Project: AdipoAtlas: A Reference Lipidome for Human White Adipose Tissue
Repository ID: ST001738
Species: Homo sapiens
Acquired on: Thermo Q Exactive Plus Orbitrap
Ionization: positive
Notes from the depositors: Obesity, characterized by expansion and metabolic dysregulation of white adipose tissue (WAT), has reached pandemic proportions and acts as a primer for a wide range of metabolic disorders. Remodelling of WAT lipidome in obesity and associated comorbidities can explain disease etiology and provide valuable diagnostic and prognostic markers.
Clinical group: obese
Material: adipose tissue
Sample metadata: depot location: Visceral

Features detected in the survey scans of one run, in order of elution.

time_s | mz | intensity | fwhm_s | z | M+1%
1152 | 548.504 | 4.7e6 | 9 | 1 | 39
1152 | 878.585 | 2.5e6 | 24 | - | -
1152 | 784.582 | 2.4e6 | 22 | 1 | 47
1152 | 754.574 | 1.9e6 | 10 | 1 | 49
1152 | 811.099 | 1.5e6 | 14 | 1 | 22
1152 | 826.571 | 1.2e6 | 21 | 1 | 51
1152 | 107.050 | 6.5e5 | 8 | - | -
1154 | 787.659 | 3.4e6 | 15 | - | -
1155 | 159.011 | 2.1e6 | 8 | - | -
1155 | 118.065 | 2.0e6 | 10 | - | -
1156 | 807.634 | 5.2e6 | 18 | - | -
1156 | 768.551 | 1.2e6 | 11 | - | -
1156 | 788.660 | 1.2e6 | 4 | - | -
1156 | 662.572 | 9.6e5 | 10 | 1 | 43
1156 | 688.587 | 7.2e5 | 9 | - | -
1157 | 146.980 | 2.7e6 | 8 | - | -
1157 | 214.095 | 1.3e6 | 4 | - | -
1158 | 918.694 | 1.1e6 | 9 | - | -
1158 | 645.564 | 8.0e5 | 16 | 1 | 25
1158 | 214.084 | 1.5e6 | 7 | - | -
1158 | 361.274 | 1.1e6 | 12 | - | -
1159 | 618.545 | 5.2e6 | 11 | 1 | 44
1159 | 919.697 | 7.1e5 | 9 | 1 | 34
1160 | 240.268 | 7.2e5 | 24 | 1 | 20
1160 | 808.638 | 2.3e6 | 20 | - | -
1160 | 644.561 | 1.7e6 | 17 | - | -
1160 | 879.588 | 1.2e6 | 24 | - | -
1161 | 144.982 | 6.2e6 | 4 | - | -
1162 | 623.501 | 3.7e6 | 9 | 1 | 45
1162 | 118.065 | 2.1e6 | 13 | - | -
1162 | 214.084 | 1.4e6 | 9 | - | -
1162 | 601.518 | 9.9e5 | 16 | - | -
1163 | 214.084 | 1.7e6 | 9 | - | -
1163 | 214.095 | 1.3e6 | 8 | - | -
1163 | 149.023 | 2.3e6 | 8 | - | -
1163 | 639.475 | 8.7e5 | 9 | 1 | 40
1165 | 573.485 | 1.6e6 | 7 | 1 | 39
1165 | 649.516 | 1.1e6 | 12 | - | -
1166 | 568.530 | 1.2e6 | 10 | 1 | 37
1166 | 311.258 | 1.2e6 | 12 | 1 | 20
1166 | 798.637 | 7.0e5 | 23 | - | -
1167 | 114.092 | 1.5e6 | 10 | - | -
1167 | 226.951 | 1.1e6 | 11 | - | -
1168 | 821.650 | 1.0e6 | 11 | - | -
1169 | 177.055 | 2.6e6 | 88 | - | -
1170 | 149.023 | 2.4e6 | 8 | - | -
1170 | 651.532 | 9.5e5 | 8 | - | -
1170 | 580.566 | 7.0e5 | 6 | 1 | 36
1171 | 102.092 | 3.5e6 | 9 | - | -
1171 | 159.011 | 2.4e6 | 8 | - | -
1171 | 215.089 | 1.8e6 | 102 | - | -
1171 | 159.030 | 1.2e6 | 65 | 1 | 8
1172 | 144.982 | 6.4e6 | 6 | - | -
1173 | 780.590 | 2.6e6 | 9 | 1 | 53
1173 | 832.698 | 7.3e5 | 10 | - | -
1173 | 102.092 | 3.5e6 | 8 | 1 | 11
1173 | 596.561 | 7.9e5 | 8 | - | -
1174 | 629.550 | 6.9e5 | 19 | - | -
1174 | 214.084 | 1.8e6 | 15 | - | -
1174 | 612.526 | 9.0e5 | 8 | 1 | 38
1175 | 149.023 | 2.3e6 | 6 | - | -
1175 | 337.273 | 1.8e6 | 13 | - | -
1175 | 620.561 | 1.2e6 | 10 | - | -
1175 | 646.576 | 3.2e6 | 9 | 1 | 44
1175 | 592.499 | 2.6e6 | 16 | - | -
1175 | 667.527 | 2.5e6 | 14 | - | -
1175 | 622.548 | 2.2e6 | 9 | 1 | 32
1175 | 634.489 | 1.9e6 | 18 | - | -
1175 | 831.694 | 1.4e6 | 10 | - | -
1175 | 936.705 | 8.5e5 | 7 | - | -
1175 | 711.514 | 8.1e5 | 12 | - | -
1175 | 663.514 | 6.9e5 | 9 | - | -
1175 | 776.616 | 6.9e5 | 18 | 1 | 62
1175 | 571.549 | 6.8e5 | 8 | - | -
1176 | 624.555 | 2.4e6 | 9 | 1 | 44
1176 | 685.498 | 1.0e6 | 16 | 1 | 66
1176 | 214.082 | 7.7e5 | 3 | - | -
1176 | 659.501 | 3.1e6 | 21 | 1 | 45
1177 | 591.496 | 5.9e6 | 18 | - | -
1177 | 619.518 | 5.4e6 | 12 | - | -
1177 | 633.485 | 5.1e6 | 18 | - | -
1177 | 621.545 | 4.9e6 | 8 | - | -
1177 | 645.533 | 4.6e6 | 14 | - | -
1177 | 596.533 | 4.5e6 | 9 | 1 | 21
1177 | 594.545 | 3.8e6 | 11 | - | -
1177 | 1212.034 | 3.3e6 | 12 | 1 | 82
1177 | 986.720 | 2.1e6 | 7 | 1 | 57
1177 | 1238.049 | 2.1e6 | 12 | 1 | 103
1177 | 1241.060 | 1.9e6 | 8 | 1 | 67
1177 | 553.510 | 1.8e6 | 8 | 1 | 22
1177 | 588.547 | 1.7e6 | 11 | 1 | 26
1177 | 662.511 | 1.7e6 | 15 | - | -
1177 | 570.546 | 1.6e6 | 10 | - | -
1177 | 343.303 | 1.4e6 | 9 | - | -
1177 | 668.530 | 1.3e6 | 9 | - | -
1177 | 341.305 | 1.1e6 | 12 | 1 | 23
1177 | 1267.075 | 1.0e6 | 4 | 1 | 50
1177 | 825.684 | 8.9e5 | 11 | - | -
1177 | 1187.022 | 7.3e5 | 12 | - | -
1177 | 153.137 | 6.7e5 | 9 | - | -
